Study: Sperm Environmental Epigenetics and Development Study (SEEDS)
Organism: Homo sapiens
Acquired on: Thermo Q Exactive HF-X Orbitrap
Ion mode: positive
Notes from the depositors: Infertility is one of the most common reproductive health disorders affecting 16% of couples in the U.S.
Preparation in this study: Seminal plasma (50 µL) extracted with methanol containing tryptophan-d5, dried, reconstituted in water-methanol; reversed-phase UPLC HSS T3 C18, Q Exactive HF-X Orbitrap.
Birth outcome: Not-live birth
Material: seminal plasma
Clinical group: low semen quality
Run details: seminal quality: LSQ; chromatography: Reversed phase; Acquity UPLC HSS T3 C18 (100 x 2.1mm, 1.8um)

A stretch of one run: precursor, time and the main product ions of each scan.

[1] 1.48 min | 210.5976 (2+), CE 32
++++ above 50% of base peak:
74.0602 / 110.0714 / 156.0771
+++ 15-50%:
56.0498 / 84.0444 / 164.0708 / 301.1304 / 319.1407
++ 4-15%:
58.0656 / 136.0753 / 157.0790 / 166.0609 / 182.0830 / 229.0019 / 273.1358 / 299.1140
+ below 4%:
165.0726 / 228.1122 / 284.1005 / 320.1419 / 345.1241

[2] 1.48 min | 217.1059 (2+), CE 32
++++ above 50% of base peak:
116.0707
+++ 15-50%:
74.0601
++ 4-15%:
70.0653 / 84.0444 / 199.1077

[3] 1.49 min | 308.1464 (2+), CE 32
++++ above 50% of base peak:
70.0653 / 116.0706
+++ 15-50%:
70.0292 / 87.0555 / 88.0395 / 185.0574 / 386.2152 / 501.2380
++ 4-15%:
84.0444 / 112.0871 / 196.0606 / 226.1288 / 254.1266 / 255.1091 / 270.1136 / 272.1351 / 278.6286 / 282.6063 / 327.1406 / 441.1821 / 442.1685 / 466.1750 / 467.1572 / 483.2002 / 484.1832 / 500.2221 / 502.2409 / 511.2230

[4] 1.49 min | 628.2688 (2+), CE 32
++++ above 50% of base peak:
606.2751
+++ 15-50%:
110.0714 / 185.0923 / 319.0612 / 606.7725 / 628.2691
++ 4-15%:
213.0874 / 253.0937 / 385.6990 / 390.2140 / 518.3083 / 535.7532 / 542.2266 / 597.2737 / 597.7646 / 633.3324 / 770.3977
+ below 4%:
114.0554 / 167.0828 / 505.2423

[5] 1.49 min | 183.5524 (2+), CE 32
++++ above 50% of base peak:
136.0758
+++ 15-50%:
142.0177 / 152.0361 / 161.0415 / 183.5532 / 203.0339
++ 4-15%:
69.0336 / 83.0491 / 91.0544 / 107.0488 / 119.0492 / 124.0074 / 137.0788 / 138.0566 / 138.0829 / 140.0026 / 144.0396 / 147.0447 / 153.0446 / 157.0281 / 160.0285 / 170.0560 / 174.5459 / 175.0399 / 186.0076 / 221.0447
+ below 4%:
88.0237 / 214.0022

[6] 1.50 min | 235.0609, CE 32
++++ above 50% of base peak:
235.0609
+ below 4%:
110.0708 / 217.0083 / 217.0478

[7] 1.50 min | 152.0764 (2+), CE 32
++++ above 50% of base peak:
110.0714 / 120.0808
+++ 15-50%:
110.0353 / 122.5577 / 136.0143 / 154.0247 / 156.0768
++ 4-15%:
95.0600 / 99.5545 / 103.0542 / 121.0645 / 121.0840 / 124.0506
+ below 4%:
93.0696 / 111.0746 / 123.0591 / 131.0496 / 147.0678

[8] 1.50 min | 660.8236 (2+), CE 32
++++ above 50% of base peak:
660.8236
+++ 15-50%:
129.1024
++ 4-15%:
105.0660 / 130.0500 / 147.0766 / 181.0610 / 186.1237 / 216.0978 / 234.1088 / 651.8192 / 652.3149
+ below 4%:
164.0347 / 199.0713 / 203.1033 / 217.0811 / 231.0974 / 240.1356 / 299.1366 / 317.1459 / 360.1397 / 419.2254 / 553.2806 / 587.7885 / 618.3204 / 746.4097 / 875.4542 / 1087.5309 / 1105.5513

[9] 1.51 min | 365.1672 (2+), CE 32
++++ above 50% of base peak:
70.0653 / 116.0707
+++ 15-50%:
87.0554 / 88.0394 / 348.1415 / 501.2418
++ 4-15%:
70.0290 / 98.0237 / 110.0717 / 112.0876 / 167.0449 / 184.0722 / 195.0401 / 196.0605 / 212.0658 / 229.0923 / 255.1081 / 291.1094 / 308.1282 / 318.6208 / 319.0513 / 327.1384 / 339.6268 / 356.6528 / 386.2150 / 581.1993 / 598.2355 / 615.2693

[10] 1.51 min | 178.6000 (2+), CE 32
++++ above 50% of base peak:
84.9598 / 90.9478 / 105.9349 / 118.9428 / 159.9461 / 160.0493 / 161.0121
+++ 15-50%:
55.9348 / 60.0447 / 72.9370 / 74.9527 / 96.9946 / 97.9946 / 102.9478 / 104.9632 / 110.0712 / 123.9459 / 132.9572 / 133.0172 / 136.0120 / 136.9534 / 141.9357 / 149.9613 / 150.9695 / 156.0766 / 161.0454 / 163.9414 / 164.9476

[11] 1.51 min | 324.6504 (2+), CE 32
++++ above 50% of base peak:
72.0808 / 87.0552 / 175.1188 / 304.1610
+++ 15-50%:
56.0497 / 70.0647 / 84.0444 / 88.0390 / 102.0546 / 110.0712 / 112.0502 / 129.1018 / 130.0497 / 144.1019 / 150.0552 / 158.0928 / 171.0767 / 178.0583 / 188.0677 / 201.1234 / 223.0705 / 272.6191 / 293.1348 / 307.6255 / 315.6454 / 316.1408 / 419.2239 / 433.2011

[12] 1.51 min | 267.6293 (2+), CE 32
++++ above 50% of base peak:
72.0808 / 74.0599 / 84.0444 / 248.9880 / 304.1610 / 433.2026 / 434.2073
+++ 15-50%:
56.0498 / 70.0653 / 73.0845 / 102.0550 / 110.0717 / 130.0495 / 174.0586 / 175.1194 / 203.1027 / 239.1513 / 240.1546 / 286.1482 / 416.1915
++ 4-15%:
112.0865 / 140.0706 / 156.0764 / 208.1067 / 228.0978 / 249.0962 / 250.0927 / 415.1924

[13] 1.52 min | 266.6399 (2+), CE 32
++++ above 50% of base peak:
72.0809
+++ 15-50%:
70.0651 / 84.0445 / 102.0549 / 110.0716 / 156.0771 / 183.1126 / 239.1506 / 433.2051
++ 4-15%:
55.0548 / 112.0868 / 130.0504 / 148.0609 / 157.1093 / 174.0590 / 185.1030 / 241.0817 / 241.1289 / 248.9887 / 249.0990 / 256.1767 / 259.0959 / 276.6319 / 285.6360 / 286.1470 / 385.2192 / 415.1955 / 416.1866

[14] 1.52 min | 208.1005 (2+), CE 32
++++ above 50% of base peak:
84.0445
+++ 15-50%:
175.1192 / 286.1512
++ 4-15%:
70.0656 / 112.0872 / 116.0707 / 143.5805 / 154.0618 / 161.9611 / 208.0968 / 227.0166 / 227.1056 / 287.1499 / 304.1625
+ below 4%:
85.0478 / 102.0553 / 135.0686 / 158.0934 / 199.0963 / 269.1268

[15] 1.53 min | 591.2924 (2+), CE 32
++++ above 50% of base peak:
591.2936
++ 4-15%:
84.0445 / 87.0556 / 110.0715 / 129.1021 / 132.0769 / 226.0821 / 243.1086 / 254.0118 / 431.2717 / 568.3307 / 582.7813 / 939.4781
+ below 4%:
84.0808 / 101.0713 / 115.0500 / 209.0568 / 342.2261 / 358.1383 / 392.0073 / 417.0729 / 546.7686 / 547.2674 / 573.7731 / 574.2663 / 583.2822 / 696.3880 / 824.4447

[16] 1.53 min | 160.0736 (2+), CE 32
++++ above 50% of base peak:
101.0599 / 160.0758
+++ 15-50%:
84.9601 / 87.0441 / 97.0287 / 100.1125 / 102.9485 / 110.0715 / 113.0237 / 114.0917 / 118.0652 / 130.5563 / 132.0834 / 136.0770 / 156.0780 / 177.9569
++ 4-15%:
86.0603 / 88.0396 / 96.9953 / 99.0074 / 107.5539 / 114.0557 / 131.9835 / 132.0643 / 132.9578 / 145.9996 / 147.0444 / 178.0618

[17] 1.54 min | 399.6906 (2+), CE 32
++++ above 50% of base peak:
110.0713 / 156.0769 / 399.6903
+++ 15-50%:
183.1136 / 390.6848 / 391.1865
++ 4-15%:
70.0651 / 72.0804 / 84.0438 / 102.0551 / 112.0866 / 156.1039 / 201.1222 / 211.1074 / 241.1273 / 267.1085 / 335.1681 / 367.2093 / 367.6819 / 368.1941 / 376.6818 / 385.2193 / 486.2652 / 514.2587 / 615.3084 / 643.3051
+ below 4%:
115.0859 / 221.1024

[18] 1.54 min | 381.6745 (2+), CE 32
++++ above 50% of base peak:
136.0759 / 372.6693
+++ 15-50%:
84.0445 / 84.0808 / 102.0551 / 110.0714 / 195.0882 / 247.1072 / 276.1568 / 373.1700
++ 4-15%:
122.0720 / 129.1032 / 136.0977 / 137.0792 / 148.0618 / 167.0932 / 178.0619 / 202.0872 / 235.6230 / 265.1191 / 266.1636 / 323.1812 / 349.6655 / 363.6650 / 381.6790 / 413.2144 / 441.1935 / 470.2363

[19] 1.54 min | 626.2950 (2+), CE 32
++++ above 50% of base peak:
604.3013
+++ 15-50%:
604.7985
++ 4-15%:
110.0716 / 158.0927 / 431.2727 / 568.3333 / 595.7871
+ below 4%:
101.0711 / 113.0712 / 129.1024 / 559.7758 / 596.2821 / 939.4795

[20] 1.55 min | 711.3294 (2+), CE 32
++++ above 50% of base peak:
711.3317
+++ 15-50%:
110.0714 / 209.1398
++ 4-15%:
164.1185 / 237.1344 / 518.3016 / 647.2815 / 702.3278 / 770.3766 / 1185.5381
+ below 4%:
138.0661 / 192.1146 / 210.1419 / 253.0941 / 334.1522 / 352.1613 / 390.2143 / 642.2949 / 642.8016 / 643.3167 / 647.7748 / 652.2696 / 702.8037 / 904.3631 / 1057.4166 / 1070.4818 / 1168.4869 / 1186.5315

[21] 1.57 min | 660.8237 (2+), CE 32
++++ above 50% of base peak:
660.8232
+++ 15-50%:
129.1025
++ 4-15%:
105.0663 / 130.0501 / 147.0768 / 181.0614 / 186.1253 / 216.0983 / 234.1083 / 240.1351 / 419.2276
+ below 4%:
101.0706 / 129.0676 / 136.0746 / 172.0720 / 199.0709 / 213.0832 / 254.1163 / 271.1420 / 299.1405 / 299.9646 / 317.1449 / 497.0261 / 643.3062 / 651.8136 / 652.3155 / 1105.5632 / 1321.4240

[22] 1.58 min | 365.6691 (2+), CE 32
++++ above 50% of base peak:
70.0653 / 116.0707
+++ 15-50%:
87.0554 / 88.0393
++ 4-15%:
70.0289 / 98.0236 / 112.0867 / 167.0455 / 184.0717 / 196.0603 / 212.0656 / 229.0914 / 254.0098 / 255.1096 / 291.1051 / 308.1308 / 318.6223 / 327.1317 / 339.6318 / 348.1409 / 348.6417 / 356.6509 / 386.2162 / 501.2357 / 581.1984 / 598.2306 / 614.2586 / 615.2709

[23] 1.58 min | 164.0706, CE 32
++++ above 50% of base peak:
123.0441
+++ 15-50%:
95.0492 / 119.0492 / 147.0441
++ 4-15%:
91.0543

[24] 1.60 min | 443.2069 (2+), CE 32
++++ above 50% of base peak:
110.0714 / 443.2066
+++ 15-50%:
367.6827 / 376.6880 / 390.6858 / 434.2020
++ 4-15%:
70.0653 / 72.0808 / 84.0446 / 102.0550 / 112.0873 / 183.1131 / 201.1231 / 225.0972 / 243.1079 / 368.1851 / 377.1894 / 378.6868 / 381.6801 / 385.2199 / 391.1875 / 399.6929 / 425.1947 / 434.7013 / 486.2669 / 514.2612 / 615.3115 / 643.3040

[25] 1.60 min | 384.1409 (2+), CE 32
++++ above 50% of base peak:
254.1244 / 375.1353 / 384.1400
+++ 15-50%:
70.0652 / 267.0403 / 269.0962 / 284.0661 / 375.6332
++ 4-15%:
138.0553 / 152.9981 / 195.0780 / 204.0856 / 251.0341 / 260.5799 / 268.0224 / 269.0408 / 269.5890 / 309.6010 / 310.0819 / 318.0954 / 318.5984 / 326.6082 / 327.1064 / 335.6142 / 366.6216 / 367.1184 / 381.0823 / 399.0945

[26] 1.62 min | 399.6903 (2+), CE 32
++++ above 50% of base peak:
110.0715 / 156.0770 / 399.6903
+++ 15-50%:
84.0447 / 183.1131 / 390.6845
++ 4-15%:
60.0448 / 70.0650 / 72.0806 / 102.0550 / 105.0658 / 112.0873 / 115.0866 / 129.1017 / 136.0754 / 156.1038 / 201.1242 / 211.1067 / 267.1063 / 335.1706 / 367.2090 / 367.6836 / 376.6918 / 385.2188 / 391.1880 / 486.2650 / 514.2540 / 643.3143

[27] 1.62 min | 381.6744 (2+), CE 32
++++ above 50% of base peak:
136.0758 / 372.6693
+++ 15-50%:
84.0444 / 84.0808 / 102.0551 / 110.0715 / 167.0929 / 195.0875 / 247.1079 / 276.1558 / 373.1704
++ 4-15%:
122.0714 / 129.1025 / 130.0498 / 148.0608 / 178.0605 / 202.0861 / 235.6228 / 265.1188 / 275.1049 / 288.1468 / 308.1499 / 317.1547 / 323.1840 / 363.6632 / 413.2158 / 441.1890 / 470.2359

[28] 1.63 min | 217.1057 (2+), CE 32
++++ above 50% of base peak:
116.0707
+++ 15-50%:
74.0602
++ 4-15%:
70.0653 / 84.0446 / 199.1079

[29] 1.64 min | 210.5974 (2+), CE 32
++++ above 50% of base peak:
74.0602 / 156.0770
+++ 15-50%:
56.0499 / 84.0445 / 84.0809 / 110.0717 / 126.0547 / 301.1290 / 319.1407
++ 4-15%:
58.0654 / 112.1119 / 120.9961 / 129.1032 / 136.0760 / 149.9622 / 157.0799 / 164.1069 / 165.0656 / 166.0609 / 201.1244 / 208.0975 / 218.1514 / 228.1137 / 229.0001 / 273.1350 / 299.1132
+ below 4%:
215.6948 / 345.1221

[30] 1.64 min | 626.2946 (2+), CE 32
++++ above 50% of base peak:
604.3010
+++ 15-50%:
604.7979
++ 4-15%:
110.0717 / 158.0922 / 431.2723 / 568.3342 / 595.7870
+ below 4%:
101.0707 / 113.0712 / 129.1020 / 596.2836 / 824.4475 / 939.4716

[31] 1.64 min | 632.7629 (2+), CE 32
++++ above 50% of base peak:
610.7685
+++ 15-50%:
110.0717 / 131.0816 / 611.2681
++ 4-15%:
129.1022 / 167.0932 / 181.0620 / 195.0866 / 242.1136 / 266.1618 / 276.1580 / 537.2423 / 595.7552 / 601.7656 / 602.2607
+ below 4%:
214.1201 / 323.1787 / 357.1392 / 470.2400 / 596.2585 / 979.4006

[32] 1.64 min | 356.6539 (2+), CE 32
++++ above 50% of base peak:
70.0652 / 110.0715
+++ 15-50%:
84.0807 / 87.0555 / 88.0393 / 116.0706 / 209.1385 / 351.9124
++ 4-15%:
70.0290 / 72.0808 / 83.0602 / 84.0442 / 98.0232 / 112.0872 / 129.1029 / 136.0763 / 164.1180 / 181.0618 / 182.0817 / 237.1352 / 251.1448 / 253.0936 / 334.1520 / 339.6294 / 352.1621 / 385.6987 / 423.1961 / 598.2399

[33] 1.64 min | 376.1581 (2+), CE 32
++++ above 50% of base peak:
376.1589
+++ 15-50%:
110.0716 / 134.0271 / 195.0884
++ 4-15%:
70.0658 / 155.9743 / 250.0751 / 327.6304 / 367.6542
+ below 4%:
84.0443 / 87.0557 / 88.0213 / 127.0615 / 128.0449 / 134.0058 / 136.0756 / 138.0662 / 156.0766 / 167.0931 / 182.0818 / 185.9856 / 190.0838 / 213.0951 / 254.1227 / 318.6262 / 319.1233 / 366.1050 / 386.2142

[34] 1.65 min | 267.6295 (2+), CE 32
++++ above 50% of base peak:
72.0809 / 84.0446 / 110.0714 / 183.1132
+++ 15-50%:
56.0501 / 70.0653 / 74.0601 / 102.0549 / 112.0873 / 156.0770 / 175.1193 / 184.1164 / 194.0456 / 203.1035 / 239.0412 / 249.0986 / 276.6308 / 277.1301 / 285.6375 / 286.1385 / 304.1634 / 433.2035 / 434.2071
++ 4-15%:
221.1041 / 248.9880 / 250.0974 / 267.6286 / 415.1950

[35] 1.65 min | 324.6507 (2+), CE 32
++++ above 50% of base peak:
72.0808 / 84.0446 / 87.0552 / 129.1024 / 175.1190 / 293.1357 / 304.1621 / 315.6444 / 316.1377 / 433.2047
+++ 15-50%:
60.0446 / 70.0652 / 84.0812 / 88.0393 / 102.0551 / 110.0716 / 112.0875 / 143.0825 / 158.0937 / 171.0779 / 188.1034 / 191.1179 / 201.1258 / 242.0554 / 272.6223 / 286.1523 / 415.1940 / 419.2284

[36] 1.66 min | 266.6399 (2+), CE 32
++++ above 50% of base peak:
72.0810 / 84.0445 / 110.0715 / 135.0167 / 183.1130
+++ 15-50%:
70.0653 / 102.0552 / 112.0872 / 155.0315 / 156.0771 / 239.1509 / 276.6302 / 285.6357 / 433.2043
++ 4-15%:
55.0546 / 130.0505 / 138.0911 / 157.1070 / 184.1111 / 185.1033 / 221.1045 / 238.0395 / 249.0992 / 256.1758 / 286.1422 / 326.1645 / 335.1708 / 415.1913

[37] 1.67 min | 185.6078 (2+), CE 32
++++ above 50% of base peak:
126.0551 / 138.0551 / 144.0656
+++ 15-50%:
84.0444 / 156.0770 / 168.0656
++ 4-15%:
56.0499 / 60.0446 / 74.0601 / 96.0445 / 97.0287 / 98.0600 / 109.0283 / 110.0716 / 127.0389
+ below 4%:
124.0396

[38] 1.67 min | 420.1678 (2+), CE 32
++++ above 50% of base peak:
110.0715 / 156.0770
++ 4-15%:
84.0445 / 88.0396 / 101.0711 / 129.1390 / 140.0346 / 157.0598 / 185.0547 / 202.0822 / 209.0558 / 237.1229 / 249.0984 / 267.1093 / 292.1653 / 324.0839 / 359.6285 / 368.1406 / 395.1676 / 527.2166
+ below 4%:
129.0662 / 136.0394 / 136.0764 / 221.1038 / 226.0826 / 319.1399 / 368.6429 / 378.1406

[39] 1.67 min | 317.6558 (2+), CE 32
++++ above 50% of base peak:
84.0446 / 129.1024 / 136.0758
+++ 15-50%:
84.0810 / 102.0553 / 106.0498 / 110.0721 / 184.9654 / 195.0876 / 226.9758 / 238.9753 / 317.6551
++ 4-15%:
56.0497 / 119.0496 / 167.0922 / 185.0907 / 202.9741 / 216.1338 / 229.1179 / 240.9939 / 244.9853 / 276.1551 / 295.6437 / 298.9946 / 308.6461 / 378.2022 / 470.2372 / 507.2388

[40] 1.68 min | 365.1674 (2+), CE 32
++++ above 50% of base peak:
70.0653 / 116.0706
+++ 15-50%:
87.0554 / 88.0395 / 348.1450 / 501.2405
++ 4-15%:
70.0293 / 98.0241 / 112.0878 / 167.0458 / 184.0728 / 195.0409 / 196.0622 / 212.0674 / 255.1111 / 291.1101 / 299.6151 / 308.1359 / 318.6226 / 327.1389 / 339.6327 / 356.6576 / 386.2152 / 581.2046 / 597.2348 / 598.2320 / 614.2592 / 615.2612

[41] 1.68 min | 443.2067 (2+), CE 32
++++ above 50% of base peak:
110.0714 / 443.2063
+++ 15-50%:
367.6821 / 376.6874 / 390.6859 / 434.2018
++ 4-15%:
72.0808 / 84.0444 / 102.0552 / 112.0872 / 156.0765 / 183.1131 / 201.1227 / 225.0977 / 243.1089 / 368.1880 / 377.1898 / 378.6837 / 381.6816 / 385.2156 / 391.1842 / 399.6902 / 425.1974 / 434.6996 / 486.2667 / 514.2584 / 615.3060 / 643.3105

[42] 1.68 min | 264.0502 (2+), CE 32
++++ above 50% of base peak:
113.0347 / 133.0497 / 150.9817 / 168.9922 / 187.0029 / 281.0195
+++ 15-50%:
55.0181 / 57.0338 / 69.0337 / 73.0285 / 85.0285 / 97.0285 / 98.9755 / 110.9754 / 115.0391 / 170.9965 / 198.0298 / 207.0344 / 208.0372 / 211.0031 / 223.0028 / 229.0134 / 238.0128 / 241.0136 / 253.0134 / 301.0344 / 395.0513
++ 4-15%:
103.0389

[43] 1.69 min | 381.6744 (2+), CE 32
++++ above 50% of base peak:
136.0759 / 372.6695
+++ 15-50%:
84.0446 / 84.0809 / 102.0552 / 110.0716 / 129.1027 / 195.0877 / 247.1077 / 276.1566 / 373.1707
++ 4-15%:
122.0704 / 130.0497 / 148.0601 / 167.0930 / 178.0618 / 202.0864 / 235.6203 / 265.1177 / 275.1019 / 288.1462 / 308.1469 / 317.1534 / 323.1806 / 363.6658 / 364.1608 / 441.1882 / 470.2366

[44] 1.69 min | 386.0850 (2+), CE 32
++++ above 50% of base peak:
133.0497 / 263.0085 / 264.0512 / 395.0513
+++ 15-50%:
57.0338 / 85.0286 / 113.0347 / 115.0390 / 150.9816 / 168.9925 / 198.0295 / 207.0345 / 208.0366 / 211.0027 / 223.0026 / 264.5520
++ 4-15%:
55.0182 / 69.0339 / 73.0286 / 97.0285 / 103.0392 / 110.9755 / 253.0131 / 281.0206 / 283.0247 / 301.0346 / 396.0541 / 413.0618

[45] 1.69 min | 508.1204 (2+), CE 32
++++ above 50% of base peak:
264.0506
+++ 15-50%:
113.0346 / 133.0497 / 263.0090 / 264.5519 / 395.0508
++ 4-15%:
85.0285 / 115.0392 / 150.9813 / 168.9920 / 198.0292 / 207.0347 / 208.0368 / 211.0025 / 223.0025 / 281.0194 / 283.0244 / 386.0856 / 413.0636 / 527.0937
+ below 4%:
73.0284 / 253.0129 / 301.0331 / 320.0644

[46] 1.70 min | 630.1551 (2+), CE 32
++++ above 50% of base peak:
264.0504
+++ 15-50%:
113.0346 / 133.0497 / 263.0087 / 386.0854 / 395.0512
++ 4-15%:
115.0390 / 168.9922 / 198.0293 / 207.0352 / 208.0364 / 211.0025 / 223.0024 / 264.5519 / 281.0191 / 301.0341 / 320.0637 / 386.5864 / 413.0623 / 527.0944 / 545.1062
+ below 4%:
253.0136 / 283.0233

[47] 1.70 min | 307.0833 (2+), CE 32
++++ above 50% of base peak:
84.0445 / 130.0500
+++ 15-50%:
76.0395 / 177.0329 / 179.0489 / 231.0432 / 235.0213 / 355.0741
++ 4-15%:
131.0449 / 140.0168 / 162.0224 / 194.9785 / 199.0702 / 209.0056 / 211.0211 / 215.0232 / 217.0208 / 243.0438 / 257.0780 / 275.5673 / 298.5684
+ below 4%:
70.0652 / 76.0214 / 142.0497 / 176.9654 / 233.0585 / 356.0748 / 409.0865

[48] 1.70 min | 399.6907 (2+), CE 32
++++ above 50% of base peak:
110.0715 / 156.0770 / 399.6905
+++ 15-50%:
183.1128 / 390.6848
++ 4-15%:
70.0653 / 72.0808 / 84.0441 / 102.0553 / 112.0872 / 115.0861 / 201.1236 / 211.1078 / 238.9758 / 239.1493 / 241.1298 / 249.0984 / 267.1082 / 268.0003 / 335.1687 / 367.6829 / 385.2189 / 391.1870 / 486.2685 / 514.2611 / 615.3116 / 643.3024
+ below 4%:
60.0445

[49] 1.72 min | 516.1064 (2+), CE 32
++++ above 50% of base peak:
113.0346
+++ 15-50%:
110.0717 / 278.9804 / 543.0656
++ 4-15%:
184.9655 / 209.1429 / 226.9749 / 238.9755 / 245.0791 / 298.9951 / 317.0057 / 411.0215 / 510.2110
+ below 4%:
114.0390 / 133.0504 / 268.9837

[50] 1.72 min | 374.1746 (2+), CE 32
++++ above 50% of base peak:
130.0500 / 147.0765 / 148.0798
+++ 15-50%:
84.0445 / 84.0808 / 101.0713 / 102.0552 / 110.0716 / 113.0348 / 129.1024 / 131.0536 / 136.0760 / 228.0687 / 339.1020
++ 4-15%:
85.0487 / 88.0395 / 103.0585 / 181.0621 / 182.0647 / 186.5403 / 195.0871 / 199.0699 / 227.0656 / 252.5624 / 311.1073 / 356.1288 / 365.1688 / 365.6617

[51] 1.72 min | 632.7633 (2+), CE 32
++++ above 50% of base peak:
610.7696 / 611.2680
+++ 15-50%:
110.0717 / 131.0818
++ 4-15%:
129.1023 / 167.0927 / 195.0881 / 214.1189 / 242.1143 / 276.1568 / 357.1413 / 537.2433 / 537.7405 / 595.7626 / 596.2598 / 601.7645 / 602.2548 / 979.4207
+ below 4%:
181.0620 / 266.1617 / 314.1371
